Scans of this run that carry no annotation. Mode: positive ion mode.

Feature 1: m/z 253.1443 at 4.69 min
- STRONG (> 25 %): 119.081 130.908 137.056 140.915 140.960 144.998 158.932 167.912 185.928 190.922 190.944 194.914 198.920 199.922 200.984 201.927 205.937 206.924 209.088 212.924 216.931 224.076 230.935 232.960 234.946 236.934 239.941 240.930

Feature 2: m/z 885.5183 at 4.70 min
- STRONG (> 25 %): 120.088 137.023 213.157 228.092 230.152 369.166 382.102 422.044 466.160 485.771 578.741 584.246 587.652 593.326 624.293 628.916 658.140 716.352 724.707 758.420 775.428 781.502 835.474 852.449 855.752 883.504 885.521
- WEAK (≤ 25 %): 692.394

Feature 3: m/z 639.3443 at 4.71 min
- STRONG (> 25 %): 153.029 180.102 181.105 210.117 215.137 233.133 277.861 294.194 303.122 303.174 320.185 327.181 347.163 348.167 417.185 427.207 431.785 437.253 453.151 486.271 488.807 524.559 525.311 529.731 534.128 536.998 552.161 569.015

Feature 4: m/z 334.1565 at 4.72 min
- STRONG (> 25 %): 137.023 154.092 187.111 189.046 194.078 201.131 210.120 214.980 229.878 233.075 239.918 244.120 252.066 257.134 262.968 276.910 281.903 285.238 290.891 291.898 294.902 299.925 300.902 302.693 304.150 312.912 314.844 317.247

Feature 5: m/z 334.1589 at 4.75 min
- STRONG (> 25 %): 141.149 147.113 150.091 160.994 168.099 209.065 210.123 212.948 216.998 231.092 234.112 236.148 239.940 244.131 245.131 247.148 253.128 264.976 272.184 276.895 286.146 290.905 294.904 305.897 312.919 313.118 330.928 331.145

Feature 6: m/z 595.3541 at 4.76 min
- STRONG (> 25 %): 109.065 115.037 121.030 180.108 254.105 301.143 303.167 345.174 363.843 377.139 382.118 382.188 400.741 422.924 434.859 440.088 451.800 461.668 466.237 470.270 471.276 482.246 498.166 506.462 516.970 519.307 584.251 595.351

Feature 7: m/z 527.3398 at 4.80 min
- STRONG (> 25 %): 136.111 394.862 420.839 472.322 473.311 527.340
- WEAK (≤ 25 %): 102.052 133.061 141.144 167.052 205.164 254.108 269.136 306.026 312.918 325.348 331.055 354.658 365.858 384.303 390.296 391.669 398.835 404.050 406.831 419.175 465.893 490.357

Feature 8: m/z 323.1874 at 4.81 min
- STRONG (> 25 %): 106.076 127.014 164.148 183.031 189.139 194.050 197.120 198.077 200.908 212.924 217.144 219.087 222.889 224.938 225.123 232.893 239.934 252.872 254.917 257.113 260.926 263.876 269.910 280.901 282.903 284.304 290.917 300.915

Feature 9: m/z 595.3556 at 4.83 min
- STRONG (> 25 %): 180.105 470.269 499.219 595.353
- WEAK (≤ 25 %): 133.084 134.062 146.098 165.095 259.078 298.923 301.143 305.190 315.152 326.174 341.107 345.184 388.895 411.231 437.465 443.820 469.276 471.265 476.341 485.477 506.574 517.124 525.781 544.741

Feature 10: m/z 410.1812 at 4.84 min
- STRONG (> 25 %): 129.068 162.114 180.102 203.142 225.197 242.087 262.124 276.880 290.994 312.907 313.000 317.149 318.084 325.247 326.164 330.842 341.875 346.909 350.872 351.789 352.881 354.898 358.875 368.890 370.887 388.895 404.759 406.912

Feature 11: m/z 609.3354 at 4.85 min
- STRONG (> 25 %): 484.247 485.255
- WEAK (≤ 25 %): 126.091 166.097 233.078 247.092 275.170 303.170 316.191 317.076 329.186 343.165 362.194 379.194 399.371 406.061 472.091 486.258 487.289 498.308 505.276 510.276 512.193 527.521 537.168 545.680 570.821 609.331

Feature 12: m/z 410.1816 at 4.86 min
- STRONG (> 25 %): 180.110 264.119 266.082 267.089 282.110 287.960 306.029 313.049 317.162 326.166 329.890 331.374 334.866 334.934 335.874 343.120 344.179 351.879 353.123 354.874 368.889 370.889 370.946 388.897 390.194 397.163 400.151 408.241

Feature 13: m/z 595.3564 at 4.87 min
- STRONG (> 25 %): 180.104 303.173
- WEAK (≤ 25 %): 181.108 184.104 189.065 198.116 204.125 206.092 291.169 304.218 310.923 328.919 345.179 366.231 399.081 413.287 432.207 444.159 454.817 460.663 467.824 470.264 482.159 511.365 520.237 531.822 564.647 595.356

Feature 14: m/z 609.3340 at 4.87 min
- STRONG (> 25 %): 343.174 484.251 485.251 486.257
- WEAK (≤ 25 %): 116.072 128.097 140.144 180.101 196.102 290.163 303.178 317.156 396.152 410.835 429.229 430.847 435.187 443.208 453.352 461.167 468.262 469.257 472.251 484.092 485.547 487.291 512.247 578.243

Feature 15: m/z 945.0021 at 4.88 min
- STRONG (> 25 %): 107.970 136.077 187.040 235.094 276.089 294.190 303.053 305.191 321.208 331.077 391.118 412.887 525.694 605.310 656.747 729.666 749.561 756.191 764.284 767.242 774.696 777.679 810.995 882.795 884.618 916.280 930.358 945.009

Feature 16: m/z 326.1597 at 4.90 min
- STRONG (> 25 %): 137.135 173.141 180.108 223.897 230.935 235.140 239.934 242.141 246.139 249.837 249.909 253.087 255.143 259.142 260.920 264.905 269.116 277.914 280.941 281.175 282.893 285.291 298.903 300.919 302.886 308.912 310.867 312.902

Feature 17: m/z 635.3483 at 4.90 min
- STRONG (> 25 %): 156.072 168.922 187.043 202.092 273.167 283.141 307.217 315.092 315.171 317.197 327.179 367.155 419.358 435.860 438.248 453.774 480.249 481.259 485.797 492.250 501.494 506.158 508.248 509.247 512.018 548.449 569.324 617.338

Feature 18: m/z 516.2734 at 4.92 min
- STRONG (> 25 %): 120.086 149.074 153.091 155.107 170.119 241.141 243.181 246.076 285.951 305.062 316.117 328.883 336.126 345.160 350.339 359.166 360.171 370.888 379.055 394.471 415.057 422.015 435.229 446.078 469.237 484.251 485.265 486.289

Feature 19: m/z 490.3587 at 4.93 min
- STRONG (> 25 %): 97.043 145.104 151.125 169.108 171.102 181.014 219.064 221.130 224.067 255.121 259.081 274.228 283.861 303.105 310.155 323.208 333.093 359.877 369.177 384.303 411.097 413.334 426.430 429.279 429.862 430.331 472.357 490.352

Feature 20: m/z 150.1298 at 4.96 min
- STRONG (> 25 %): 134.098 135.105
- WEAK (≤ 25 %): 94.073 95.075 104.010 104.055 106.063 107.071 116.053 116.931 118.926 120.081 121.088 122.101 131.076 133.082 134.122 134.949 135.133 136.110 137.112 150.130

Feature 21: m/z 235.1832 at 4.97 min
- STRONG (> 25 %): 105.068 131.085 132.933 137.030 139.076 140.953 145.947 148.048 154.963 156.934 158.930 160.063 160.910 162.924 164.924 168.930 170.041 170.967 179.918 179.977 180.912 182.944 185.904 191.944 212.922 213.925 216.936 218.934

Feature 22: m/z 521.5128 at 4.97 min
- STRONG (> 25 %): 250.189 260.094 293.951 322.164 329.146 335.196 348.070 368.975 391.098 395.488 406.879 409.912 413.878 417.876 424.470 424.829 429.671 432.245 457.325 460.873 474.915 475.114 480.487 485.319 489.485 498.501 507.524 508.022

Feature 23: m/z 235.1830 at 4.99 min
- STRONG (> 25 %): 108.082 110.105 110.973 146.917 165.994 166.931 168.930 173.930 175.061 176.055 176.938 180.904 182.926 183.915 188.934 191.943 193.953 198.918 200.107 200.930 200.940 201.950 205.087 205.940 216.945 218.942 231.951 232.932

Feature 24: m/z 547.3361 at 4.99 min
- STRONG (> 25 %): 255.154 335.185 422.247 423.253
- WEAK (≤ 25 %): 115.962 180.094 197.098 241.079 253.103 256.149 282.906 291.130 345.191 362.216 383.851 399.853 406.318 412.216 417.168 420.851 422.287 428.850 437.316 447.875 463.838 468.341 522.259 547.337

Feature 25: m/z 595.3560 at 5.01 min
- STRONG (> 25 %): 180.103 303.174 305.194 470.264 595.357
- WEAK (≤ 25 %): 108.051 150.094 181.103 259.171 263.052 286.109 291.174 306.193 345.194 368.875 433.329 444.944 448.368 451.508 454.800 465.988 471.267 474.091 486.820 531.203 571.101 578.315 593.326

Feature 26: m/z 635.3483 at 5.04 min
- STRONG (> 25 %): 202.086 273.144 303.212 313.081 313.156 315.172 316.180 327.168 331.178 474.325 480.261 492.254 617.336 618.341
- WEAK (≤ 25 %): 131.135 180.101 210.117 218.087 229.118 257.175 361.107 425.149 479.083 481.237 486.319 512.227 555.205 603.196

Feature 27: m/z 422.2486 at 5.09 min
- STRONG (> 25 %): 130.066 144.039 168.104 180.108 224.982 362.182
- WEAK (≤ 25 %): 110.061 181.104 206.083 222.908 228.083 229.151 237.060 253.214 261.116 275.128 275.184 295.212 313.201 314.202 336.933 337.156 343.172 357.877 363.012 366.894 375.113 389.227

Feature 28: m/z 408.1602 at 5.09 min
- STRONG (> 25 %): 263.084 264.090 281.094 291.078
- WEAK (≤ 25 %): 135.115 139.109 149.128 206.075 235.085 257.013 263.121 267.112 292.942 300.898 309.094 311.091 315.830 316.860 319.181 320.884 329.861 333.006 334.884 359.261 362.402 368.887 381.115 406.217

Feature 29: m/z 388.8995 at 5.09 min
- STRONG (> 25 %): 125.079 131.079 149.021 151.022 163.107 164.041 167.997 189.147 227.074 233.939 253.129 255.884 274.893 276.900 287.221 287.919 291.908 293.072 307.350 313.222 327.873 330.961 344.877 360.866 364.249 370.885 377.116 387.204

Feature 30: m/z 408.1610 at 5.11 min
- STRONG (> 25 %): 263.084 264.087 273.098 281.095
- WEAK (≤ 25 %): 132.101 137.121 143.088 180.100 183.152 211.085 219.919 222.933 233.936 237.103 260.917 261.097 285.160 300.225 304.888 306.168 314.869 317.206 328.882 330.096 336.880 350.987 388.219 402.084

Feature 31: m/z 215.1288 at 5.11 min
- STRONG (> 25 %): 105.058 108.959 112.916 115.974 116.932 124.010 126.024 128.988 130.940 133.974 138.958 143.982 147.915 150.133 152.955 154.980 155.923 174.932 174.976 176.980 182.939 191.952 193.944 193.960 194.912 195.907 200.951 212.919

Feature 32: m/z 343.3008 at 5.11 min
- STRONG (> 25 %): 110.059 152.044 173.094 179.091 183.977 184.182 186.904 191.946 200.953 212.924 217.197 220.084 222.886 222.987 228.928 240.238 241.238 253.125 266.115 270.876 270.899 286.897 290.899 299.905 304.152 306.904 317.935 331.215

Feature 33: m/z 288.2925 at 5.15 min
- STRONG (> 25 %): 94.067 96.992 106.084 127.883 129.978 136.014 136.072 149.106 154.990 157.064 159.040 174.077 178.993 188.925 190.930 194.975 195.039 198.105 203.920 216.933 222.918 226.906 228.922 230.929 234.944 243.902 262.936
- WEAK (≤ 25 %): 123.042

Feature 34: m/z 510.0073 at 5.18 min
- STRONG (> 25 %): 136.074 280.178 288.930 303.115 324.906 364.033 365.371 372.058 388.896 392.158 410.803 410.833 412.256 415.682 429.865 438.848 449.084 462.142 465.850 491.283 500.260 501.708 507.272
- WEAK (≤ 25 %): 297.216 305.135 375.926 392.796 457.793

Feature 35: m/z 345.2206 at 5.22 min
- STRONG (> 25 %): 146.062 161.073 162.057 216.062 284.202 285.199 286.200
- WEAK (≤ 25 %): 118.068 121.063 133.103 159.071 174.060 176.015 183.033 184.076 206.073 207.075 217.072 218.900 219.082 220.081 238.914 239.881 268.911 301.205 302.900 325.387 345.221

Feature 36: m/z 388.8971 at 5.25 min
- STRONG (> 25 %): 128.959 133.068 142.016 149.027 166.048 170.961 186.078 199.148 221.110 228.059 250.079 252.923 271.892 289.983 290.899 291.877 292.915 294.908 308.912 310.937 312.914 313.920 314.375 335.962 336.873 344.330 359.204 366.383

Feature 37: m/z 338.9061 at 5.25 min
- STRONG (> 25 %): 112.049 124.075 131.088 166.122 179.977 180.106 206.051 207.053 214.880 222.049 224.061 224.893 226.127 229.076 229.244 232.932 242.925 260.923 262.933 277.128 280.901 290.895 296.914 296.935 302.090 317.151 320.901 329.897

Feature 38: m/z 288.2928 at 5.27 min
- STRONG (> 25 %): 88.077 106.085 108.090 109.104 115.965 118.081 149.065 150.092 168.917 175.087 178.998 180.947 181.022 182.896 198.915 211.076 213.916 214.102 221.928 231.916 246.936 252.951 255.891 257.092 263.921 276.820 286.152 288.295

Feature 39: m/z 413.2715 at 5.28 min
- STRONG (> 25 %): 274.897 334.867 352.883 355.269 368.888 413.269
- WEAK (≤ 25 %): 133.061 176.063 202.032 209.157 213.090 216.183 281.108 298.896 299.247 311.906 316.921 318.864 319.893 320.851 328.924 332.861 344.899 354.877 370.685 370.891 372.930 377.104

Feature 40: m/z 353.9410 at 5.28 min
- STRONG (> 25 %): 105.076 107.085 160.984 179.099 180.102 209.106 212.930 221.930 222.102 236.928 239.053 240.844 242.853 252.950 256.892 265.197 277.871 279.143 282.940 290.905 291.884 294.890 312.923 315.146 327.898 331.153 338.853 341.180

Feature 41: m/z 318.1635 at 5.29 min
- STRONG (> 25 %): 180.105
- WEAK (≤ 25 %): 126.093 162.086 162.939 169.101 180.158 181.107 182.063 196.919 206.051 207.053 210.954 220.155 224.063 226.063 226.103 234.149 234.944 236.069 242.072 243.076 249.915 255.134 267.923 269.927 279.905 299.185 301.033

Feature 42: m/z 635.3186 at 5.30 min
- STRONG (> 25 %): 331.140 349.145 367.162 456.222 510.233 635.316
- WEAK (≤ 25 %): 106.076 180.104 207.136 229.196 344.142 350.146 353.134 371.195 385.150 386.144 430.310 438.836 457.228 467.249 508.166 511.236 545.364 576.183 579.824 583.246 617.328 619.351

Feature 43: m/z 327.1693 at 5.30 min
- STRONG (> 25 %): 126.093 180.104 206.049 224.061 233.157 242.164 260.934 262.928
- WEAK (≤ 25 %): 159.083 161.138 166.086 189.931 197.078 201.170 210.050 217.761 227.125 232.149 246.147 247.875 252.907 255.153 256.165 270.172 272.135 280.115 280.934 294.143

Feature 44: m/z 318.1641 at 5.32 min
- STRONG (> 25 %): 180.105 224.063
- WEAK (≤ 25 %): 116.934 123.011 124.044 136.114 148.128 162.939 176.010 180.945 181.107 201.108 207.059 209.155 219.149 222.081 240.915 242.075 249.156 255.913 260.910 263.094 272.158 273.150 280.258 281.215 284.119 296.921

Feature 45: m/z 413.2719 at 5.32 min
- STRONG (> 25 %): 113.058 133.103 149.096 169.052 218.919 256.889 272.096 279.106 290.888 294.050 306.015 306.081 314.855 326.379 330.896 332.857 334.862 334.992 338.905 350.887 351.883 355.859 368.886 369.900 370.885 371.884 404.166 413.272

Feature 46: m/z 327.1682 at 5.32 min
- STRONG (> 25 %): 95.088 133.020 151.117 180.106 181.105 189.166 210.117 215.155 218.046 220.113 223.146 224.153 226.154 232.150 233.130 239.056 242.955 246.150 249.136 255.163 260.120 264.161 273.167 274.164 280.935 281.145 303.935 321.172

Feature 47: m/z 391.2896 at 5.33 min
- STRONG (> 25 %): 95.087 105.070 119.084 145.101 147.122 174.027 201.165 202.171 212.054 214.950 215.180 219.081 223.141 229.157 234.938 243.150 247.171 259.178 271.889 279.216 284.106 294.914 309.160 309.227 309.258 312.916 319.889 360.884

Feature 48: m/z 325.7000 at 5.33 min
- STRONG (> 25 %): 105.076 151.847 161.130 183.049 184.090 190.123 205.104 205.127 215.152 224.155 226.154 227.123 233.158 235.048 236.132 242.162 243.150 245.063 255.150 262.931 273.179 279.030 280.688 284.898 290.907 291.906 292.915 300.022

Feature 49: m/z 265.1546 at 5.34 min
- STRONG (> 25 %): 121.102 135.126 137.940 142.061 145.105 147.122 152.956 156.058 169.077 184.098 187.070 190.090 191.101 193.131 197.115 198.973 202.128 204.922 206.112 217.065 218.955 224.125 225.138 230.929 234.067 238.942 242.137 248.081

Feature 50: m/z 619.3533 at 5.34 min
- STRONG (> 25 %): 107.966 202.085 215.190 241.097 260.091 266.956 297.144 306.151 309.045 315.169 316.169 327.172 328.180 460.497 475.058 479.083 537.270 555.064 557.998 560.766 619.347
- WEAK (≤ 25 %): 369.036 412.248 449.759 460.539 462.784 485.341 525.259

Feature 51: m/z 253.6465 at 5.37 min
- STRONG (> 25 %): 97.994 126.982 127.007 128.052 131.086 139.078 141.007 145.104 150.060 161.133 167.093 168.927 176.079 186.931 187.097 190.098 193.126 202.134 209.068 210.928 211.102 214.936 216.931 217.065 224.129 225.129 234.941 236.944
